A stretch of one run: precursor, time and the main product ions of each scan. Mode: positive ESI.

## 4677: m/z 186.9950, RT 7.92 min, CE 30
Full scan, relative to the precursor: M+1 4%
m_z = { 104.9926 };
abundance = { 100 };

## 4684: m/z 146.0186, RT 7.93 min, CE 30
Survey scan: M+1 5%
m_z = { 104.9926, 90.0915, 112.0662, 119.1495 };
abundance = { 100, 74, 73, 69 };

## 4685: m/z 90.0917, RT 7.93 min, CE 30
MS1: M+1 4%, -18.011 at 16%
m_z = { 72.0814, 90.0918, 70.0657, 72.0450, 57.0580 };
abundance = { 100, 53, 9, 4, 2 };

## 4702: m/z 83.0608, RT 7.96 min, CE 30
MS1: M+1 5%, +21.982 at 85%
m_z = { 83.0609, 56.0501, 74.9860, 58.9932, 64.8981 };
abundance = { 100, 5, 1, 1, 1 };

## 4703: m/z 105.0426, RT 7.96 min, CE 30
m_z = { 61.0847, 60.0813, 74.0808 };
abundance = { 100, 77, 28 };

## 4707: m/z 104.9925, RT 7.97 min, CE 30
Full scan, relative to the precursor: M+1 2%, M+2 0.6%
m_z = { 60.0813, 61.0847, 61.0113, 97.9105, 78.0354 };
abundance = { 100, 100, 47, 26, 23 };

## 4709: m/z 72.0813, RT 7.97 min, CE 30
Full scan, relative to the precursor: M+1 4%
m_z = { 72.0814, 70.0657, 57.0580, 56.0501, 55.0549 };
abundance = { 100, 12, 4, 2, 1 };

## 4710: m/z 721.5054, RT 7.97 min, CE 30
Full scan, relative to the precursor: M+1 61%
m_z = { 59.0611, 184.0731 };
abundance = { 100, 1 };

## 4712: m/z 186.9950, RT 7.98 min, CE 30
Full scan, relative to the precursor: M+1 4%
m_z = { 104.9926 };
abundance = { 100 };

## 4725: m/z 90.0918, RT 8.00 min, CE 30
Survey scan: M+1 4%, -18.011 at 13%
m_z = { 72.0814, 90.0918, 70.0657, 57.0579 };
abundance = { 100, 55, 8, 2 };

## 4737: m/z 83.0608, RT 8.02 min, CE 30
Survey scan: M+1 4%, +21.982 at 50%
m_z = { 83.0609, 56.0501 };
abundance = { 100, 2 };

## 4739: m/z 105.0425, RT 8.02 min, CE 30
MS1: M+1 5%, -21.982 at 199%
m_z = { 61.0848, 60.0814, 61.0112, 55.0791 };
abundance = { 100, 79, 18, 8 };

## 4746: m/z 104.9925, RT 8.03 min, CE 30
m_z = { 61.0848, 60.0814, 61.0113, 59.0691, 103.0546, 62.0345 };
abundance = { 100, 53, 23, 8, 7, 6 };

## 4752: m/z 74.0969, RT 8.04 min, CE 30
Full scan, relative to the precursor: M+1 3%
m_z = { 74.0970, 56.0501, 57.0341, 58.0657, 59.0737 };
abundance = { 100, 3, 1, 1, 1 };

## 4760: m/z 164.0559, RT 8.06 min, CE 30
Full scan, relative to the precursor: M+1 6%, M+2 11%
m_z = { 120.0809, 143.0354, 131.0491, 149.0596, 90.0917, 124.0869, 125.0246, 142.0348, 104.0530, 103.0545 };
abundance = { 100, 5, 4, 2, 2, 2, 1, 1, 1, 1 };

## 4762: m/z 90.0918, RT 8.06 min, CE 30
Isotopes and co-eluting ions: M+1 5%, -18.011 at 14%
m_z = { 72.0814, 90.0918, 70.0657, 57.0579 };
abundance = { 100, 54, 8, 2 };

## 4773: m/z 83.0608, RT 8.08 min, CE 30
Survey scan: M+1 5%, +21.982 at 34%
m_z = { 83.0609, 56.0501, 81.0192, 71.9218 };
abundance = { 100, 5, 1, 1 };

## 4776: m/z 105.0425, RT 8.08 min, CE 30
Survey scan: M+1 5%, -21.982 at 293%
m_z = { 61.0848, 60.0814, 61.0113, 58.0658, 64.0609, 61.9816 };
abundance = { 100, 67, 10, 8, 6, 6 };

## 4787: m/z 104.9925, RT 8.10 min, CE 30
m_z = { 61.0848, 60.0814, 58.0658, 61.0785, 59.0691, 61.0113, 52.9841 };
abundance = { 100, 68, 16, 13, 9, 8, 7 };

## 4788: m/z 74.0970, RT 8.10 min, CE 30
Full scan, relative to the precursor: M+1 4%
m_z = { 74.0970, 56.0501, 57.0342, 57.0454, 59.0736, 58.0658, 57.0705 };
abundance = { 100, 3, 1, 1, 1, 1, 1 };

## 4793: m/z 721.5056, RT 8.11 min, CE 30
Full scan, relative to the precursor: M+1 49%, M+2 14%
m_z = { 59.0611 };
abundance = { 100 };

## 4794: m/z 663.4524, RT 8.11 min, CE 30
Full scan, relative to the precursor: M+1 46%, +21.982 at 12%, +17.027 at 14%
m_z = { 495.2653, 439.2027, 551.3278, 383.1400, 57.0705 };
abundance = { 100, 39, 16, 7, 2 };

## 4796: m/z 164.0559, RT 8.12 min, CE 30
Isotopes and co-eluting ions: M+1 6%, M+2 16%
m_z = { 120.0810, 131.0491, 143.0354, 149.0595, 125.0247, 103.0545, 107.0494 };
abundance = { 100, 4, 3, 2, 1, 1, 1 };

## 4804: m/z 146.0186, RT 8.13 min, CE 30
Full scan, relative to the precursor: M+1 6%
m_z = { 128.1070, 100.1123, 106.0210, 92.1002 };
abundance = { 100, 99, 52, 49 };

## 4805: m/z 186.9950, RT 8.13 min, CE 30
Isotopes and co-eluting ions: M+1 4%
m_z = { 104.9926 };
abundance = { 100 };

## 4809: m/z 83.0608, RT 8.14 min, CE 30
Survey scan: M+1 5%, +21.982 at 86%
m_z = { 83.0609, 56.0501, 52.9042 };
abundance = { 100, 3, 1 };

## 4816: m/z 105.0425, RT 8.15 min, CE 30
m_z = { 61.0848, 60.0814, 58.1901, 53.7871, 54.5799, 75.7362, 61.6735, 95.6961 };
abundance = { 100, 58, 16, 16, 16, 15, 14, 14 };

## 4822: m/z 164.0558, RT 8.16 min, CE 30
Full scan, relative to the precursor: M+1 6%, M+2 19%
m_z = { 120.0810, 131.0491, 143.0354, 149.0595, 103.0545, 107.0493 };
abundance = { 100, 4, 2, 2, 1, 1 };

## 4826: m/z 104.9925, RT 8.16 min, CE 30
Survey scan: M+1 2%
m_z = { 61.0848, 60.0813, 82.9505, 50.9406, 50.9558, 96.9630 };
abundance = { 100, 58, 14, 13, 13, 12 };

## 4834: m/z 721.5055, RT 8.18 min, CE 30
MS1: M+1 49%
m_z = { 59.0611 };
abundance = { 100 };

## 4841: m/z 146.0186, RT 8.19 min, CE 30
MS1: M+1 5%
m_z = { 100.1123, 104.9923, 91.9729, 129.9411 };
abundance = { 100, 46, 36, 31 };

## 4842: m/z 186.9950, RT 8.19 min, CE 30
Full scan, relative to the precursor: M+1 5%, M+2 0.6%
m_z = { 104.9927 };
abundance = { 100 };

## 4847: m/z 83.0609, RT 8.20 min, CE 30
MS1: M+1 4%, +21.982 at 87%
m_z = { 83.0609, 56.0501, 55.0549, 53.9093 };
abundance = { 100, 5, 1, 1 };

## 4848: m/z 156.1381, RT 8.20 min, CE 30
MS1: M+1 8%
m_z = { 156.1383, 114.1028 };
abundance = { 100, 1 };

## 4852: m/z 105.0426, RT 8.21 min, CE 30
m_z = { 61.0848, 60.0814, 75.9794, 59.0691, 85.0564, 52.0203, 56.9858 };
abundance = { 100, 78, 17, 17, 15, 15, 14 };

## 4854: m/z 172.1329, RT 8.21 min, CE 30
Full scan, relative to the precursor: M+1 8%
m_z = { 172.1331, 172.1694, 172.0797 };
abundance = { 100, 5, 1 };

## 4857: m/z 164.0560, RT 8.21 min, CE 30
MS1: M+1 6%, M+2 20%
m_z = { 164.0561, 104.0531, 140.9907, 98.0968, 58.0656 };
abundance = { 100, 2, 2, 1, 1 };

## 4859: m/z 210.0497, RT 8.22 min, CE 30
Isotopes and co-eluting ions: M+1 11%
m_z = { 210.0500, 193.1333, 151.1225, 168.0766 };
abundance = { 100, 1, 1, 1 };

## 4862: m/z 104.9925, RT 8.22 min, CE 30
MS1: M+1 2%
m_z = { 61.0848, 60.0814, 79.9945, 54.9864, 61.0783, 72.9165 };
abundance = { 100, 55, 20, 19, 18, 17 };

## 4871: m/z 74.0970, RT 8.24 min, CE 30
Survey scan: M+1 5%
m_z = { 74.0970, 56.0501, 57.0341, 59.0736 };
abundance = { 100, 2, 1, 1 };

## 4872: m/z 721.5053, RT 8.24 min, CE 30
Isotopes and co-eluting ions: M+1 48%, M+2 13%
m_z = { 59.0611 };
abundance = { 100 };

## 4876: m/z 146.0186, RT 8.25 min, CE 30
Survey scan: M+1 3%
m_z = { 104.9924, 85.8889, 125.1417, 105.1011 };
abundance = { 100, 54, 52, 48 };

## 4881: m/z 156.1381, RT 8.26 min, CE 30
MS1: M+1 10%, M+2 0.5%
m_z = { 156.1383, 114.1027 };
abundance = { 100, 1 };

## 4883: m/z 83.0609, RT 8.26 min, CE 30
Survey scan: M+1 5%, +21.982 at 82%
m_z = { 83.0609, 56.0501, 55.0548 };
abundance = { 100, 3, 1 };

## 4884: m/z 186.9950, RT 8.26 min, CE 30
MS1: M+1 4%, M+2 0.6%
m_z = { 104.9926 };
abundance = { 100 };

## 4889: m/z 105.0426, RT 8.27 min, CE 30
m_z = { 61.0848, 60.0814 };
abundance = { 100, 51 };

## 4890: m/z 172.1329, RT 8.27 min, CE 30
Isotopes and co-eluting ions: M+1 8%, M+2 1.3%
m_z = { 172.1331, 172.1694, 172.0793 };
abundance = { 100, 6, 1 };

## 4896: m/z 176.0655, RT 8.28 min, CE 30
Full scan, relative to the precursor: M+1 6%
m_z = { 176.0656, 117.0548, 135.0028, 87.0444, 118.0863 };
abundance = { 100, 2, 2, 1, 1 };

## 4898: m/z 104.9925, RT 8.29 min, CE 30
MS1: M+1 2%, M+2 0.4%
m_z = { 61.0848, 60.0814, 78.8825 };
abundance = { 100, 50, 13 };

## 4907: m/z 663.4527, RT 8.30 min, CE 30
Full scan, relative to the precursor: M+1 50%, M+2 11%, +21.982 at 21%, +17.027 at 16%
m_z = { 495.2654, 439.2028, 551.3279, 383.1401, 57.0705 };
abundance = { 100, 39, 16, 7, 3 };

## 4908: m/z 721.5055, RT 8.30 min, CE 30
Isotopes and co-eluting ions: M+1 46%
m_z = { 59.0611 };
abundance = { 100 };

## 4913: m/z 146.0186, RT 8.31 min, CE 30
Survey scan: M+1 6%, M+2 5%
m_z = { 128.1070, 84.0812, 104.9925, 75.0561, 51.0629, 134.0421 };
abundance = { 100, 100, 54, 43, 42, 41 };

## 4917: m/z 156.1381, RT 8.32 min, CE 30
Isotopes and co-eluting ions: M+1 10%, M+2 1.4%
m_z = { 156.1383, 114.1027 };
abundance = { 100, 1 };

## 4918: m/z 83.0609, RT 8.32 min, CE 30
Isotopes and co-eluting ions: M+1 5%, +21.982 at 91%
m_z = { 83.0609, 56.0502, 67.8824 };
abundance = { 100, 3, 1 };

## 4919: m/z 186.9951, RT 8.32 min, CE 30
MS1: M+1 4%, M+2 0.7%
m_z = { 104.9927 };
abundance = { 100 };

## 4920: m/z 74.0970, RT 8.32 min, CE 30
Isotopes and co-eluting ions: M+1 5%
m_z = { 74.0971, 56.0502, 57.0454, 57.0341, 57.0535 };
abundance = { 100, 3, 3, 1, 1 };

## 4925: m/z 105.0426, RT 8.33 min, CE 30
m_z = { 61.0847, 60.0814 };
abundance = { 100, 76 };

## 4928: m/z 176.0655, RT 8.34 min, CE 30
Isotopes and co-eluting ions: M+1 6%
m_z = { 176.0657, 87.0444, 117.0546, 135.0027 };
abundance = { 100, 1, 1, 1 };

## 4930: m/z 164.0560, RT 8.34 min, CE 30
m_z = { 164.0561, 104.0531, 140.9908, 98.0968, 58.0656 };
abundance = { 100, 3, 2, 1, 1 };

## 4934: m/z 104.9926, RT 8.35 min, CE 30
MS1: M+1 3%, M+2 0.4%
m_z = { 61.0847, 60.0814, 52.7625, 57.6155, 58.2090, 57.3703, 50.5198, 57.4156 };
abundance = { 100, 70, 19, 18, 18, 17, 17, 16 };

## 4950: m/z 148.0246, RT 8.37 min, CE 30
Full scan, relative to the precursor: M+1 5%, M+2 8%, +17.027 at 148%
m_z = { 148.0248, 88.0220 };
abundance = { 100, 17 };

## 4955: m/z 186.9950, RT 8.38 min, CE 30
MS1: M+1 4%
m_z = { 104.9927 };
abundance = { 100 };

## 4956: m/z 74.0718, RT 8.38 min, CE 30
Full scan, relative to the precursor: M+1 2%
m_z = { 57.0454, 74.0719 };
abundance = { 100, 46 };

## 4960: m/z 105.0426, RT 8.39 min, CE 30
m_z = { 61.0848, 60.0814, 85.8771 };
abundance = { 100, 69, 21 };

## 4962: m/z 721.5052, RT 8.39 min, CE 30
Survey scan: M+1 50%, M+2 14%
m_z = { 59.0611 };
abundance = { 100 };

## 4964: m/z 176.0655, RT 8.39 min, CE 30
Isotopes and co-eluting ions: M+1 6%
m_z = { 176.0657, 176.1281 };
abundance = { 100, 1 };

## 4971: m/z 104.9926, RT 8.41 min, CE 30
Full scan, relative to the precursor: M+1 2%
m_z = { 61.0847, 60.0814, 65.0959, 56.0278 };
abundance = { 100, 54, 18, 17 };

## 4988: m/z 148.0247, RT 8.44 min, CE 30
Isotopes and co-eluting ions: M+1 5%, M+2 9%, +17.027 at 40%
m_z = { 148.0247, 88.0219 };
abundance = { 100, 18 };

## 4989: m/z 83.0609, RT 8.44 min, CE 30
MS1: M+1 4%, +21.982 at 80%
m_z = { 83.0608, 56.0501, 73.1061, 51.0689 };
abundance = { 100, 3, 1, 1 };

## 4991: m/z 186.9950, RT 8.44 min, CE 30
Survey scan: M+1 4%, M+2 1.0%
m_z = { 104.9926 };
abundance = { 100 };

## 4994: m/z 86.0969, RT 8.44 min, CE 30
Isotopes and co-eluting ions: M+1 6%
m_z = { 86.0970, 69.0705, 71.0735 };
abundance = { 100, 6, 1 };

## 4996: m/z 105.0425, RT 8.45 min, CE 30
m_z = { 61.0113, 61.0848, 60.0814, 87.0268, 58.9956, 74.0229, 58.0786 };
abundance = { 100, 85, 64, 23, 22, 18, 17 };

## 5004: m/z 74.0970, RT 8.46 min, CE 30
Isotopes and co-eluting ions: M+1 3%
m_z = { 74.0970, 57.0454, 56.0501, 59.0736, 58.0658 };
abundance = { 100, 32, 4, 1, 1 };

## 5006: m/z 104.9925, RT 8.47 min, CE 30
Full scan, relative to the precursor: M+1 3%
m_z = { 61.0113, 61.0847, 60.0814, 87.0268, 86.9710, 58.9959 };
abundance = { 100, 91, 65, 36, 23, 22 };

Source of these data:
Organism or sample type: Mus musculus
Acquired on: Thermo Q Exactive HF-X Orbitrap
Sample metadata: genotype: wild type; method: HILIC positive mode; extract: acetonitrile/methanol/water 4/4/2; treatment: fed (control); material: Liver
Dataset: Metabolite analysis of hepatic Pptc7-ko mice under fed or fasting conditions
